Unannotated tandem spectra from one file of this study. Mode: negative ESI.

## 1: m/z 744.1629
strong (>30%): 134.865

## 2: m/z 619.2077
strong (>30%): 206.972
medium (5-30%): 289.072 132.869 190.928 134.867 162.986 215.868 225.900 248.964

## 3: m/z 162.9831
strong (>30%): 132.867 134.869

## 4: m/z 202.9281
strong (>30%): 162.987 132.867 134.869

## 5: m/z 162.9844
strong (>30%): 132.870 162.986 134.865

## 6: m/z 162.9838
strong (>30%): 134.867

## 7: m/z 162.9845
strong (>30%): 162.983 132.868 134.864

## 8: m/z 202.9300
strong (>30%): 162.986 134.866

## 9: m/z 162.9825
strong (>30%): 134.870 162.985 132.867

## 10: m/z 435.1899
strong (>30%): 206.973
medium (5-30%): 225.894 134.865 215.866 162.981 180.975 217.863 190.929

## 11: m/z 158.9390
strong (>30%): 134.864 146.940

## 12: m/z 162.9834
strong (>30%): 132.868 162.982
